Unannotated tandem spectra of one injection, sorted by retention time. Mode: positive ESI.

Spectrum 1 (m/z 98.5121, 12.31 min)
big peaks, over 25%: [87.002 96.009]
mid-size peaks, 5 to 25%: [90.949 80.972 97.008 86.006 95.009]

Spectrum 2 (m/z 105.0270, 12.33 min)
big peaks, over 25%: [95.049 77.037]
mid-size peaks, 5 to 25%: [77.020]

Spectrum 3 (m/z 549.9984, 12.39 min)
big peaks, over 25%: [337.105 338.112]
mid-size peaks, 5 to 25%: [233.077 526.990 234.079 115.959 528.004 527.503 131.975 133.969]
small peaks, up to 5%: [546.864 339.113 421.348 497.478 507.729 470.990 538.385 470.062]

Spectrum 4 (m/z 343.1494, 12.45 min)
big peaks, over 25%: [163.074]
mid-size peaks, 5 to 25%: [105.031 164.078]
small peaks, up to 5%: [246.994 140.962 283.026 150.060 114.964 149.137 310.850 311.389 201.931 292.366 221.126 242.892 238.993 241.881 318.971]

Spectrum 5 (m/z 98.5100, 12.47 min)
big peaks, over 25%: [87.002 96.008 86.005]
mid-size peaks, 5 to 25%: [81.069]

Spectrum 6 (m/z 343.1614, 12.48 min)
big peaks, over 25%: [163.074 105.032]
mid-size peaks, 5 to 25%: [164.079]
small peaks, up to 5%: [163.038 106.039 243.065 327.089 283.029 306.881 328.178 267.048 132.984 226.962 231.942 276.854 325.032 149.057 297.093]

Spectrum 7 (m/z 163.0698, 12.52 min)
big peaks, over 25%: [163.074 105.031]
mid-size peaks, 5 to 25%: [131.052 116.971]
small peaks, up to 5%: [106.034 113.964 120.042 135.966]

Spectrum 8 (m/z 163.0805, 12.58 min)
big peaks, over 25%: [105.030]
mid-size peaks, 5 to 25%: [141.024 90.014 117.951 117.980]

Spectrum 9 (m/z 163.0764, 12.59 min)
big peaks, over 25%: [163.074 105.032]
mid-size peaks, 5 to 25%: [151.070 100.990]
small peaks, up to 5%: [117.980 107.038]

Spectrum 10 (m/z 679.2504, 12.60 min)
big peaks, over 25%: [365.137 337.105]
mid-size peaks, 5 to 25%: [366.144 367.137 559.544 150.064 134.944 283.025]
small peaks, up to 5%: [338.011 338.109 588.674 160.974 250.931 339.049 258.941 611.233 352.929 467.012]

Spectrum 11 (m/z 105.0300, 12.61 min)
big peaks, over 25%: [105.033]
mid-size peaks, 5 to 25%: [77.041 95.044 77.008]

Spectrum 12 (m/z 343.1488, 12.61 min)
big peaks, over 25%: [163.074]
mid-size peaks, 5 to 25%: [105.033 164.078]
small peaks, up to 5%: [162.983 302.906 326.857 150.065 149.056 300.967 313.010 149.039 341.260 99.076 155.087 154.976 165.088 265.012 256.818]

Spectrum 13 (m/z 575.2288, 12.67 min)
big peaks, over 25%: [337.106 261.108 365.138]
mid-size peaks, 5 to 25%: [338.111 366.135 164.984 364.712 149.060 530.577 225.932 233.074 398.979 105.030 484.344 532.459 127.108 290.902 336.122]

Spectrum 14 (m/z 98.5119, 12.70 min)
big peaks, over 25%: [96.008 87.004 88.001 87.095]
mid-size peaks, 5 to 25%: [95.011 91.948]

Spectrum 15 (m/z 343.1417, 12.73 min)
big peaks, over 25%: [163.075]
mid-size peaks, 5 to 25%: [105.032 164.077 341.271]
small peaks, up to 5%: [106.037 320.860 162.943 157.076 163.018 186.021 315.865 154.933 151.112 129.090 320.134 272.917 165.084 173.985]

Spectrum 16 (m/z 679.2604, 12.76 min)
big peaks, over 25%: [365.138 337.105 366.137]
mid-size peaks, 5 to 25%: [337.059 338.109 163.073 566.162]
small peaks, up to 5%: [315.068 609.690 584.190 623.063 337.986 388.818 502.840 339.103 367.159 257.918 364.935]

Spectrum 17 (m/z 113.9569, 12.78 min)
big peaks, over 25%: [90.946]
mid-size peaks, 5 to 25%: [108.957 100.943 101.938 96.030]

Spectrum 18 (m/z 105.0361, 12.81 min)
big peaks, over 25%: [105.032]
mid-size peaks, 5 to 25%: [95.049 101.947]

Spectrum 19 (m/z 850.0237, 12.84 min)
big peaks, over 25%: [807.997]
mid-size peaks, 5 to 25%: [808.997 105.032 675.964 543.946 256.966 359.947 505.095 788.589 299.926 523.942 807.876 809.996 563.974]
small peaks, up to 5%: [595.310 792.626 568.812 239.099]

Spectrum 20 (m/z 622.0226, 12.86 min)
big peaks, over 25%: [622.030]
mid-size peaks, 5 to 25%: [540.009 247.928 278.107 337.099 458.828 278.198 570.764 125.989 311.950 413.306 582.819 393.962 291.934 271.007 424.916 455.967]
small peaks, up to 5%: [287.956]

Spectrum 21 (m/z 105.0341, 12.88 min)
big peaks, over 25%: [105.031]
mid-size peaks, 5 to 25%: [77.037 97.005]

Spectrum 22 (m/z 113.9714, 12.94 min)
big peaks, over 25%: [90.947 108.955]
mid-size peaks, 5 to 25%: [100.941 91.951 97.058]
small peaks, up to 5%: [104.966]

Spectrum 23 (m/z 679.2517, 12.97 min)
big peaks, over 25%: [365.136 337.106 366.140]
mid-size peaks, 5 to 25%: [338.106 603.919 365.304 218.110 536.345 365.048 548.493 383.145 503.575 544.869]
small peaks, up to 5%: [367.145 385.341 337.045 341.232 359.860]

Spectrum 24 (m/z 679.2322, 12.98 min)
big peaks, over 25%: [337.105 365.135]
mid-size peaks, 5 to 25%: [338.111 366.141]
small peaks, up to 5%: [674.913 195.212 637.352 340.838 534.576 645.544 616.794 284.890 337.068 588.390 452.955 471.449 347.020 555.105]

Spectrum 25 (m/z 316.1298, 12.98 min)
big peaks, over 25%: [149.059]
mid-size peaks, 5 to 25%: [150.062 105.033]
small peaks, up to 5%: [287.226]

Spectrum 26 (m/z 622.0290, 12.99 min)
big peaks, over 25%: [622.030]
mid-size peaks, 5 to 25%: [475.987 586.608 245.938 445.819 516.797 455.998 526.441 233.080 413.978 476.987 554.018 586.020 373.963 446.797 197.011 377.049 435.084]

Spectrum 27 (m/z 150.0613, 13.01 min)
big peaks, over 25%: [150.061 105.033]
mid-size peaks, 5 to 25%: [106.037 88.013 132.002 95.048 128.019]

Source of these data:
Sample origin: Homo sapiens
Instrument: maXis
Material: feces
Dataset: Danone fermentation study
Accession: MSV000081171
